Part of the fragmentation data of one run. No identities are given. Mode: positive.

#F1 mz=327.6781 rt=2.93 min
* 113.987|5%
* 139.009|5%
* 141.059|6%
* 142.019|33%
* 160.028|18%
* 170.119|7%
* 174.081|6%
* 183.086|6%
* 188.128|44%
* 189.131|6%
* 206.140|9%
* 214.073|19%
* 215.076|7%
* 216.108|7%
* 225.113|100%
* 232.087|13%
* 244.084|12%
* 262.099|19%

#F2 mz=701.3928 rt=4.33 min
* 701.389|100%

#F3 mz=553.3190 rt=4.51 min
* 553.319|100%

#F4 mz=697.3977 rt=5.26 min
* 639.356|1%
* 697.399|100%

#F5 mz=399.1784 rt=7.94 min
* 142.939|10%
* 296.294|100%
* 297.297|21%
* 298.298|3%
* 399.178|51%

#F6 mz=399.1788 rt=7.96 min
* 142.939|16%
* 239.232|5%
* 282.280|9%
* 296.296|100%
* 297.297|27%
* 319.219|7%
* 399.179|45%

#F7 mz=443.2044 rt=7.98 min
* 142.939|19%
* 363.246|6%
* 364.248|4%
* 443.204|100%

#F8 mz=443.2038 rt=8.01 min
* 142.940|17%
* 243.161|4%
* 323.247|3%
* 363.250|7%
* 370.189|4%
* 379.196|5%
* 419.175|3%
* 443.205|100%

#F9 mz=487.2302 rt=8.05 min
* 142.939|18%
* 365.143|9%
* 367.280|6%
* 383.155|14%
* 401.165|11%
* 407.275|3%
* 408.268|3%
* 419.175|19%
* 420.176|4%
* 437.186|9%
* 438.197|4%
* 487.230|100%

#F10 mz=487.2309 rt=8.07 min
* 142.938|15%
* 339.152|4%
* 339.654|5%
* 365.147|15%
* 366.151|6%
* 367.280|7%
* 368.277|6%
* 383.159|16%
* 401.166|12%
* 402.172|5%
* 407.276|7%
* 419.175|20%
* 420.174|5%
* 437.188|12%
* 487.228|100%

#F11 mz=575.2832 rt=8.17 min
* 455.334|8%
* 456.337|3%
* 495.324|5%
* 575.283|100%

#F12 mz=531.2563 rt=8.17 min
* 177.113|6%
* 407.266|5%
* 411.309|8%
* 451.304|6%
* 529.354|7%
* 531.257|100%

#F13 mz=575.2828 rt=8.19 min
* 455.335|11%
* 456.339|3%
* 495.319|3%
* 575.284|100%

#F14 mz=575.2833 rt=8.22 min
* 142.939|3%
* 455.331|7%
* 456.337|3%
* 575.283|100%

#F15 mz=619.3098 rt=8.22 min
* 499.358|9%
* 500.362|4%
* 539.342|3%
* 619.309|100%

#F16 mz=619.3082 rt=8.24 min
* 499.358|8%
* 500.358|3%
* 539.346|2%
* 617.368|4%
* 619.310|100%

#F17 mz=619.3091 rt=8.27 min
* 499.358|10%
* 617.360|2%
* 619.310|100%

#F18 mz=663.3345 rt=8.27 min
* 371.152|1%
* 543.387|6%
* 544.389|2%
* 661.393|1%
* 663.335|100%

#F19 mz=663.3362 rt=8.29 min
* 177.110|2%
* 543.384|6%
* 544.391|1%
* 663.335|100%

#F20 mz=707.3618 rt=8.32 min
* 587.409|3%
* 605.421|3%
* 707.363|100%

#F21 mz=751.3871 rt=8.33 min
* 631.446|4%
* 649.444|4%
* 751.387|100%

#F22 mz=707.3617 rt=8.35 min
* 587.404|5%
* 707.362|100%

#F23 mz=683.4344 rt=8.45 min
* 683.434|100%

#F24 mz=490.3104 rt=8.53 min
* 133.087|6%
* 333.188|5%
* 487.305|8%
* 487.799|8%
* 490.310|100%

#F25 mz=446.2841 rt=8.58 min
* 133.088|13%
* 443.336|14%
* 446.283|100%

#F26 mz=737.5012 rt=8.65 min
* 737.501|100%
* 737.686|1%

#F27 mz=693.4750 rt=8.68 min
* 693.474|100%
* 693.819|1%

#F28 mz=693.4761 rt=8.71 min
* 693.474|100%

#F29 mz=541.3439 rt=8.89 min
* 133.087|5%
* 144.084|6%
* 177.116|8%
* 541.344|100%

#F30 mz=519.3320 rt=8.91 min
* 133.091|5%
* 144.079|8%
* 177.114|10%
* 289.161|5%
* 333.187|8%
* 377.216|9%
* 385.171|7%
* 517.371|100%
* 519.330|94%

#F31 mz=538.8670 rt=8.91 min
* 133.084|69%
* 283.264|80%
* 333.186|100%

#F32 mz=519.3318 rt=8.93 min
* 133.087|5%
* 144.074|7%
* 162.990|8%
* 166.089|5%
* 177.114|5%
* 221.141|6%
* 333.185|5%
* 359.208|7%
* 516.330|4%
* 517.369|63%
* 519.332|100%

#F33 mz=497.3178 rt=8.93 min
* 144.077|6%
* 166.090|7%
* 497.317|100%

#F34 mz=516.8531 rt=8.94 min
* 144.078|100%
* 375.210|91%
* 377.212|86%

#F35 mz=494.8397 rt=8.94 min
* 117.091|30%
* 133.087|59%
* 142.941|35%
* 188.101|32%
* 333.183|43%
* 377.212|48%
* 427.211|100%
* 463.250|31%

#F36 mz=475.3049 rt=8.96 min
* 144.074|7%
* 177.109|5%
* 375.220|6%
* 377.216|9%
* 472.300|6%
* 473.342|60%
* 475.304|100%

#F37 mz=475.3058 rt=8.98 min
* 144.075|7%
* 177.115|9%
* 333.189|5%
* 377.211|6%
* 472.300|6%
* 473.344|37%
* 475.304|100%

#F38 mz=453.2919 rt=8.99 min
* 333.190|7%
* 453.291|100%

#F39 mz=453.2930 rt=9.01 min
* 177.112|9%
* 333.190|10%
* 450.279|6%
* 451.300|9%
* 453.291|100%

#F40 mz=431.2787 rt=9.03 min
* 133.089|3%
* 311.294|100%
* 312.296|25%
* 313.300|5%
* 429.317|14%
* 429.375|3%
* 431.278|10%

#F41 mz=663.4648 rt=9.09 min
* 663.466|100%

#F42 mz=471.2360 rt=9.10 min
* 142.939|17%
* 391.280|5%
* 471.236|100%

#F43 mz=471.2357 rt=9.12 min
* 142.939|17%
* 391.275|6%
* 392.289|6%
* 471.235|100%

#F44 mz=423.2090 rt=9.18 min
* 166.064|15%
* 167.071|8%
* 182.083|6%
* 183.092|100%
* 184.098|30%
* 267.189|3%
* 339.114|9%

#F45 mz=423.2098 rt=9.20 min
* 143.077|4%
* 166.065|20%
* 167.074|7%
* 168.080|3%
* 182.084|4%
* 183.091|100%
* 184.098|33%
* 185.105|5%
* 339.116|10%

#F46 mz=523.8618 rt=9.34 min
* 133.087|100%
* 134.088|41%
* 144.075|46%
* 166.091|85%
* 177.111|94%
* 289.160|45%
* 333.183|66%
* 377.211|57%
* 481.262|42%

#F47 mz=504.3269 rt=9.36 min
* 133.088|5%
* 144.076|5%
* 221.137|2%
* 289.164|4%
* 333.186|4%
* 377.212|3%
* 481.258|2%
* 501.376|5%
* 501.827|3%
* 502.376|2%
* 504.326|100%

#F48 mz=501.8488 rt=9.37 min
* 133.087|76%
* 144.078|68%
* 177.112|100%
* 178.111|54%
* 289.165|44%
* 333.188|72%
* 377.218|51%
* 481.266|64%

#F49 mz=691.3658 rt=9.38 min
* 689.461|5%
* 691.368|100%

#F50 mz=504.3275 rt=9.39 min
* 133.085|8%
* 333.185|7%
* 375.198|6%
* 481.257|5%
* 501.376|15%
* 501.818|7%
* 502.375|10%
* 504.326|100%

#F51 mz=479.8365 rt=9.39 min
* 133.086|65%
* 144.077|38%
* 177.110|100%
* 221.135|38%
* 333.190|60%
* 377.202|43%
* 419.214|42%
* 437.230|71%

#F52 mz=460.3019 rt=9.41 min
* 177.114|5%
* 457.304|8%
* 460.300|100%

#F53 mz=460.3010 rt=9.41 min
* 133.087|4%
* 289.162|5%
* 333.191|6%
* 457.348|4%
* 457.791|4%
* 460.299|100%

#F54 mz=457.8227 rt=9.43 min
* 133.086|44%
* 144.080|57%
* 166.087|46%
* 177.114|100%
* 188.100|39%
* 333.188|46%
* 365.157|40%
* 375.200|41%
* 377.209|57%
* 419.221|38%
* 437.232|58%

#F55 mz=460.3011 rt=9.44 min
* 144.077|6%
* 177.112|7%
* 457.353|13%
* 457.793|5%
* 458.364|7%
* 460.299|100%

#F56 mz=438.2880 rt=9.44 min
* 177.113|13%
* 438.284|100%

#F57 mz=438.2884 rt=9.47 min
* 133.086|15%
* 436.283|12%
* 438.287|100%

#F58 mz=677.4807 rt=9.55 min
* 677.240|1%
* 677.480|100%

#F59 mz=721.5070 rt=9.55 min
* 721.507|100%

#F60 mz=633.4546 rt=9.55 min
* 633.313|1%
* 633.456|100%

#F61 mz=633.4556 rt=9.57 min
* 633.351|1%
* 633.455|100%

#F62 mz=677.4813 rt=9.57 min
* 677.273|1%
* 677.482|100%

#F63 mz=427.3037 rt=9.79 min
* 232.076|6%
* 425.286|10%
* 427.303|100%

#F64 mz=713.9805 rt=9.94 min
* 133.086|67%
* 144.077|100%
* 166.089|35%
* 177.113|39%
* 178.114|33%
* 210.111|28%
* 221.138|84%
* 333.192|30%
* 377.220|32%

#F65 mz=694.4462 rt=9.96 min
* 133.088|8%
* 144.079|5%
* 177.112|5%
* 333.190|4%
* 691.496|62%
* 692.500|40%
* 694.446|100%

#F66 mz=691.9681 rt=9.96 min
* 124.080|35%
* 133.086|100%
* 144.074|75%
* 166.093|64%
* 177.109|63%
* 188.102|31%
* 221.133|30%
* 289.161|28%
* 333.193|60%
* 421.242|49%

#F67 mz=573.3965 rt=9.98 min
* 572.480|6%
* 573.396|100%
* 573.473|3%

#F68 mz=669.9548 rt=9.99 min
* 133.086|100%
* 144.079|74%
* 166.089|70%
* 177.112|78%
* 210.116|45%
* 265.168|30%
* 333.186|58%
* 377.213|54%
* 421.244|40%

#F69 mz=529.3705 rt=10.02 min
* 529.371|100%

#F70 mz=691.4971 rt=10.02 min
* 650.922|2%
* 691.497|100%

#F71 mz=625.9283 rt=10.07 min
* 133.088|44%
* 144.077|35%
* 166.090|21%
* 177.114|38%
* 232.124|29%
* 283.261|100%
* 375.188|23%
* 377.217|30%

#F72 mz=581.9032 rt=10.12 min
* 133.085|50%
* 144.077|71%
* 166.087|33%
* 177.110|100%
* 188.102|52%
* 221.139|30%
* 283.259|75%
* 284.266|47%
* 333.186|40%
* 377.218|33%

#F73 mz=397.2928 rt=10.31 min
* 142.939|11%
* 380.386|5%
* 395.223|6%
* 397.291|100%

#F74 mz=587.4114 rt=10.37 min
* 467.372|2%
* 587.411|100%

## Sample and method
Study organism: Homo sapiens
Mass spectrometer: maXis
Material: child mattress dust
Health: asthma
Data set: Mattress Dust
